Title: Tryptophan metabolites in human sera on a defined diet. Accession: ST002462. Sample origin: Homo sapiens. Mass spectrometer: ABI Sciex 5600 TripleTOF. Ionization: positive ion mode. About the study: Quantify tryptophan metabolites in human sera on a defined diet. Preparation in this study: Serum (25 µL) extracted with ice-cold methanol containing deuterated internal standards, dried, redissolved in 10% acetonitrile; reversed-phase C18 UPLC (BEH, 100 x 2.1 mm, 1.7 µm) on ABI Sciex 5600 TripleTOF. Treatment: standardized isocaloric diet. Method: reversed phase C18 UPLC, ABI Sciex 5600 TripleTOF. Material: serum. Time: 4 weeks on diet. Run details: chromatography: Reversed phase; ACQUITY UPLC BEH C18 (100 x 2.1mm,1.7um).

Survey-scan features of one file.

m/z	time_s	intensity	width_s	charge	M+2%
135.093	230	3.5e2	7	-	-
117.968	230	3.5e2	9	-	-
128.980	230	3.5e2	9	-	-
153.105	230	3.4e2	18	-	-
383.345	230	3.3e2	9	-	-
126.067	230	3.1e2	11	-	-
335.163	230	2.7e2	23	-	-
113.069	230	2.2e2	16	-	-
141.083	230	2.1e2	14	-	-
144.080	230	2.0e2	14	-	-
90.953	230	1.8e2	21	-	-
98.069	230	1.7e2	16	-	-
111.053	230	1.7e2	37	-	-
107.094	230	1.6e2	11	-	-
131.979	230	1.4e2	34	-	-
367.339	230	1.2e2	14	-	-
186.132	230	1.1e2	14	-	-
143.117	230	1.0e2	21	-	-
183.117	230	1.0e2	18	-	-
138.992	230	9.9e1	46	-	-
230.974	230	9.6e1	25	-	-
101.948	230	8.5e1	67	-	-
83.065	230	3.8e1	14	-	-
139.088	235	2.3e2	18	-	-
171.121	235	8.0e1	18	-	-
231.145	237	5.3e2	14	-	-
79.005	237	5.5e1	32	-	-
56.014	237	3.8e1	18	-	-
137.999	239	1.3e2	18	-	-
55.011	242	2.4e2	14	-	-
68.998	242	4.4e1	55	-	-
81.075	246	2.6e2	16	-	-
79.060	246	2.6e2	14	-	-
133.076	246	2.6e2	16	-	-
97.072	246	1.7e2	18	-	-
125.071	246	1.6e2	18	-	-
166.102	246	1.5e2	14	-	-
288.934	246	7.6e1	28	-	-
265.050	246	7.3e1	25	-	-
153.069	246	7.1e1	30	-	-
75.049	246	6.7e1	30	-	-
168.083	246	4.4e1	25	-	-
195.083	249	6.1e2	9	-	-
137.073	249	4.2e2	9	-	-
155.085	249	4.1e2	7	-	-
127.085	249	3.7e2	14	-	-
159.978	249	3.4e2	21	-	-
241.277	249	2.6e2	23	-	-
234.119	249	2.0e2	16	-	-
109.074	249	1.8e2	14	-	-
93.077	249	1.3e2	11	-	-
138.066	249	1.3e2	28	-	-
82.019	249	7.7e1	28	-	-
143.948	249	4.4e1	23	-	-
87.051	251	2.5e2	11	-	-
171.167	251	1.5e2	14	-	-
115.049	251	1.4e2	23	-	-
202.128	251	1.3e2	21	-	-
172.995	251	9.6e1	48	-	-
112.086	251	7.6e1	23	-	-
148.110	251	7.1e1	14	-	-
161.027	251	6.9e1	23	-	-
125.977	251	6.8e1	39	-	-
108.970	251	4.9e1	32	-	-
132.975	251	4.5e1	21	-	-
67.029	251	4.4e1	23	-	-
237.967	251	4.1e1	21	-	-
88.082	251	3.6e1	23	-	-
155.121	253	3.4e2	14	-	-
197.101	253	2.0e2	28	-	-
200.093	253	1.8e2	23	-	-
195.139	253	1.5e2	18	-	-
110.969	253	1.4e2	28	-	-
167.933	253	1.2e2	25	-	-
87.950	253	1.1e2	46	-	-
121.075	253	1.0e2	21	-	-
372.142	253	9.8e1	21	-	-
223.088	253	8.8e1	32	-	-
199.192	253	8.7e1	23	-	-
172.010	253	7.7e1	28	-	-
214.133	253	7.1e1	44	-	-
121.039	253	6.5e1	12	-	-
191.127	253	6.1e1	18	-	-
243.913	253	5.7e1	12	-	-
84.952	253	5.4e1	12	-	-
83.946	253	4.1e1	57	-	-
98.969	255	4.6e2	32	-	-
122.106	255	2.0e2	44	-	-
201.130	255	1.8e2	28	-	-
283.206	255	1.4e2	28	-	-
261.158	255	1.4e2	21	-	-
181.100	255	1.3e2	21	-	-
234.116	255	1.3e2	18	-	-
102.099	255	1.2e2	55	-	-
147.127	255	1.0e2	48	-	-
116.984	255	9.6e1	32	-	-
271.294	255	9.6e1	30	-	-
225.982	255	9.4e1	32	-	-
115.096	255	7.8e1	41	-	-
154.981	255	5.9e1	32	-	-
353.359	258	6.0e2	12	-	-
208.965	258	5.8e2	18	-	-
391.331	258	3.0e2	32	1	-
141.001	258	2.5e2	18	-	-
94.972	258	2.5e2	18	-	-
135.092	258	2.3e2	14	-	-
194.136	258	2.3e2	34	-	-
465.500	258	2.2e2	18	-	-
101.972	258	2.0e2	11	-	-
245.118	258	2.0e2	18	-	-
217.882	258	1.9e2	11	-	-
130.097	258	1.9e2	23	-	-
220.204	258	1.7e2	37	-	-
193.142	258	1.7e2	11	-	-
144.078	258	1.6e2	23	-	-
157.099	258	1.5e2	16	-	-
167.085	258	1.5e2	18	-	-
185.132	258	1.4e2	9	-	-
184.903	258	1.4e2	14	-	-
135.957	258	1.3e2	53	-	-
171.013	258	1.2e2	25	-	-
336.169	258	1.2e2	21	-	-
139.124	258	1.2e2	23	-	-
97.961	258	1.2e2	23	-	-
141.081	258	1.1e2	16	-	-
270.308	258	1.1e2	30	-	-
197.933	258	1.1e2	25	-	-
262.884	258	1.1e2	14	-	-
129.983	258	1.1e2	16	-	-
138.069	258	1.1e2	28	-	-
133.040	258	9.7e1	23	-	-
239.263	258	9.5e1	12	-	-
170.134	258	8.8e1	53	-	-
165.107	258	8.6e1	32	-	-
131.131	258	7.7e1	16	-	-
273.200	258	7.4e1	16	-	-
210.133	258	7.3e1	14	-	-
158.169	258	7.0e1	62	-	-
130.019	258	5.1e1	16	-	-
139.088	260	4.8e2	11	-	-
305.192	260	4.1e2	14	1	-
111.090	260	1.6e2	11	-	-
174.128	260	1.5e2	14	-	-
161.985	260	7.7e1	18	-	-
371.147	262	1.9e2	21	-	-
288.142	262	1.5e2	16	-	-
351.346	262	1.1e2	32	-	-
209.100	262	1.0e2	30	-	-
371.356	262	8.3e1	28	-	-
262.888	262	7.2e1	16	-	-
126.066	265	2.4e2	16	-	-
126.981	265	1.2e2	21	-	-
201.028	265	1.1e2	9	-	-
121.112	265	6.3e1	25	-	-
241.910	265	5.2e1	16	-	-
124.052	265	4.7e1	9	-	-
83.091	265	4.2e1	16	-	-
209.135	267	5.2e2	18	-	-
161.031	267	1.6e2	11	-	-
158.018	267	9.2e1	11	-	-
85.947	267	8.1e1	34	-	-
176.088	267	7.6e1	23	-	-
367.345	267	7.1e1	16	-	-
212.996	267	5.9e1	14	-	-
168.122	267	5.9e1	11	-	-
105.079	269	4.5e1	21	-	-
107.094	272	1.3e2	14	-	-
200.148	272	1.1e2	16	-	-
224.095	272	9.7e1	18	-	-
206.108	272	7.3e1	30	-	-
170.112	272	6.2e1	14	-	-
111.971	272	4.0e1	12	-	-
180.116	276	6.6e2	9	-	-
95.093	276	3.5e2	12	-	-
158.132	276	3.3e2	12	-	-
141.103	276	3.2e2	12	-	-
137.108	276	3.1e2	18	-	-
146.072	278	6.5e1	14	-	-
125.997	278	5.5e1	41	-	-
391.329	283	3.1e2	16	1	-
107.094	283	2.2e2	14	-	-
120.090	283	1.9e2	11	-	-
97.072	283	1.4e2	14	-	-
384.348	283	1.3e2	16	-	-
187.077	283	1.2e2	28	-	-
185.134	283	8.9e1	18	-	-
305.188	283	8.8e1	16	-	-
224.148	283	8.7e1	18	-	-
141.083	283	7.2e1	21	-	-
79.060	283	6.2e1	37	-	-
123.125	283	4.7e1	18	-	-
122.092	283	4.6e1	25	-	-
205.108	285	2.7e2	9	-	-
120.055	285	2.6e2	9	-	-
142.977	285	1.5e2	11	-	-
208.118	285	1.2e2	14	-	-
155.097	285	1.2e2	39	-	-
221.176	285	1.0e2	21	-	-
413.312	285	8.5e1	11	-	-
161.027	285	6.5e1	16	-	-
72.085	285	5.7e1	28	-	-
242.162	285	5.5e1	16	-	-
349.224	288	7.1e2	7	-	-
234.008	288	3.2e2	18	-	-
152.084	288	1.9e2	16	-	-
183.127	288	1.5e2	16	-	-
200.094	288	7.0e1	34	-	-
138.068	288	6.0e1	14	-	-
124.050	288	5.9e1	21	-	-
112.085	288	5.9e1	18	-	-
167.087	290	2.1e2	18	-	-
141.004	290	1.9e2	16	-	-
116.983	290	1.8e2	16	-	-
85.000	290	7.9e1	28	-	-
181.114	292	1.8e2	16	-	-
171.097	292	5.6e1	67	-	-
113.070	292	5.3e1	16	-	-
163.090	295	7.3e1	28	-	-
279.127	297	3.7e2	9	-	-
171.116	297	2.7e2	28	-	-
91.061	297	1.7e2	23	-	-
181.101	297	1.4e2	16	-	-
113.116	297	9.2e1	122	-	-
193.140	297	7.5e1	23	-	-
181.949	297	5.4e1	14	-	-
132.978	297	4.7e1	14	-	-
171.015	297	4.4e1	23	-	-
367.347	297	3.9e1	18	-	-
123.091	299	5.7e2	11	-	-
151.090	299	5.7e2	11	-	-
137.074	299	2.3e2	11	-	-
124.097	299	2.1e2	11	-	-
203.073	299	1.5e2	37	-	-
191.955	299	1.5e2	18	-	-
262.885	299	1.5e2	9	-	-
126.970	299	1.4e2	14	-	-
135.128	299	1.3e2	7	-	-
99.957	299	9.9e1	11	-	-
105.078	299	9.8e1	14	-	-
101.949	299	9.4e1	46	-	-
172.995	299	9.4e1	14	-	-
135.939	299	9.4e1	7	-	-
153.069	299	9.2e1	9	-	-
115.949	299	9.0e1	48	-	-
196.933	299	8.3e1	18	-	-
270.307	299	8.2e1	23	-	-
217.884	299	7.8e1	32	-	-
283.199	299	6.3e1	18	-	-
158.099	299	5.9e1	18	-	-
142.099	299	5.2e1	14	-	-
121.111	301	4.5e1	46	-	-
235.195	304	2.0e2	18	-	-
133.941	304	6.9e1	23	-	-
111.053	306	5.1e2	16	-	-
129.065	306	4.8e2	14	-	-
126.974	306	2.4e2	57	-	-
148.052	306	1.9e2	18	-	-
146.074	306	1.3e2	16	-	-
160.979	306	5.2e1	18	-	-
75.950	306	4.6e1	18	-	-
118.096	308	6.2e2	34	-	-
123.065	308	5.7e2	14	-	-
391.329	308	5.6e2	11	-	-
108.089	308	5.6e2	11	-	-
140.106	308	5.4e2	12	-	-
166.103	308	5.1e2	14	-	-
225.283	308	5.1e2	11	-	-
128.962	308	4.8e2	30	-	-
107.960	308	3.5e2	11	-	-
182.980	308	3.5e2	14	-	-
122.107	308	3.5e2	41	-	-
131.978	308	3.3e2	11	-	-
216.149	308	2.5e2	9	-	-
155.097	308	2.1e2	18	-	-
132.114	308	2.0e2	14	-	-
110.069	308	1.8e2	30	-	-
87.947	308	1.6e2	16	-	-
112.087	308	1.2e2	14	-	-
111.973	308	1.2e2	28	-	-
86.103	308	7.9e1	51	-	-
149.090	311	3.6e2	7	-	-
156.117	313	6.1e2	9	-	-
139.088	313	4.3e2	14	-	-
132.015	313	7.5e1	28	-	-
107.058	313	6.6e1	34	-	-
87.051	313	5.8e1	46	-	-
121.039	313	4.1e1	28	-	-
215.148	315	4.6e2	18	-	-
128.080	315	1.0e2	80	-	-
255.154	315	7.7e1	18	-	-
372.152	315	7.2e1	16	-	-
69.019	315	4.9e1	32	-	-
137.108	318	5.9e2	11	-	-
243.148	318	5.9e2	25	-	-
225.137	318	4.4e2	21	-	-
119.096	318	3.1e2	9	-	-
165.106	318	2.6e2	16	-	-
180.120	318	1.5e2	11	-	-
223.120	318	1.2e2	9	-	-
188.076	318	1.1e2	23	-	-
133.040	318	1.0e2	14	-	-
179.122	318	8.9e1	41	-	-
123.128	318	8.1e1	21	-	-
114.064	318	5.6e1	16	-	-
149.037	320	4.2e2	39	-	-
207.125	320	9.0e1	21	-	-
72.086	320	5.3e1	18	-	-
313.181	322	6.6e2	14	-	-
353.356	322	6.4e2	11	-	-
371.144	322	5.6e2	11	-	-
265.135	322	4.3e2	16	-	-
225.281	322	4.1e2	11	-	-
84.965	322	4.1e2	21	-	-
341.132	322	4.0e2	16	-	-
335.163	322	3.8e2	37	-	-
140.081	322	3.8e2	18	-	-
155.122	322	3.7e2	21	-	-
191.955	322	3.6e2	9	-	-
175.993	322	3.6e2	11	-	-
369.395	322	3.6e2	16	-	-
220.135	322	3.5e2	30	-	-
128.980	322	2.9e2	9	-	-
234.009	322	2.9e2	25	-	-
465.499	322	2.8e2	14	-	-
152.084	322	2.7e2	11	-	-
158.133	322	2.6e2	7	-	-
184.902	322	2.6e2	16	-	-
84.051	322	2.5e2	11	-	-
267.147	322	2.5e2	11	-	-
161.028	322	2.3e2	23	-	-
73.949	322	2.2e2	14	-	-
258.914	322	2.1e2	14	-	-
327.114	322	2.0e2	16	-	-
140.999	322	2.0e2	23	-	-
155.017	322	2.0e2	11	-	-
94.072	322	1.9e2	14	-	-
245.162	322	1.9e2	14	-	-
355.148	322	1.8e2	23	-	-
135.957	322	1.8e2	21	-	-
151.125	322	1.7e2	16	-	-
147.126	322	1.7e2	11	-	-
98.991	322	1.4e2	30	-	-
99.956	322	1.2e2	28	-	-
109.074	322	1.2e2	34	-	-
393.342	322	1.1e2	18	-	-
135.055	322	1.1e2	16	-	-
200.150	322	1.1e2	14	-	-
185.003	322	1.0e2	32	-	-
138.067	322	9.9e1	28	-	-
98.068	322	9.3e1	25	-	-
239.187	322	8.7e1	16	-	-
129.983	322	8.6e1	28	-	-
395.376	322	7.5e1	37	-	-
154.102	322	7.1e1	18	-	-
118.948	322	6.1e1	30	-	-
105.078	324	4.8e2	14	-	-
81.075	324	4.4e2	9	-	-
79.059	324	2.9e2	7	-	-
145.062	324	2.5e2	9	-	-
300.177	324	2.0e2	18	-	-
113.068	324	4.5e1	25	-	-
194.134	327	3.5e2	11	-	-
283.146	327	3.5e2	25	-	-
234.117	327	2.0e2	14	-	-
355.114	327	1.7e2	16	-	-
93.077	327	1.7e2	23	-	-
239.262	327	1.6e2	25	-	-
253.134	327	1.4e2	18	-	-
202.126	327	1.3e2	21	-	-
280.128	327	1.1e2	25	-	-
197.145	327	1.1e2	18	-	-
207.156	327	1.1e2	14	-	-
140.000	327	1.0e2	39	-	-
271.293	327	1.0e2	32	-	-
237.194	327	9.8e1	12	-	-
138.105	327	9.8e1	18	-	-
137.999	327	9.2e1	46	-	-
144.079	327	8.6e1	57	-	-
279.190	327	7.9e1	16	-	-
182.102	327	7.7e1	55	-	-
142.099	327	7.7e1	16	-	-
207.195	327	7.5e1	21	-	-
213.944	327	6.3e1	23	-	-
191.089	327	6.0e1	28	-	-
178.140	327	5.7e1	28	-	-
160.111	327	4.3e1	23	-	-
126.979	329	2.2e2	23	-	-
111.089	329	1.8e2	9	-	-
225.980	329	1.1e2	28	-	-
371.361	329	6.5e1	18	-	-
132.974	329	6.1e1	25	-	-
143.947	329	4.9e1	18	-	-
186.975	331	5.2e2	30	-	-
157.981	331	2.7e2	25	-	-
270.309	331	2.3e2	18	-	-
90.953	331	1.7e2	41	-	-
413.312	331	1.7e2	25	-	-
371.356	331	1.6e2	23	-	-
150.142	331	1.5e2	16	-	-
305.194	331	1.2e2	16	-	-
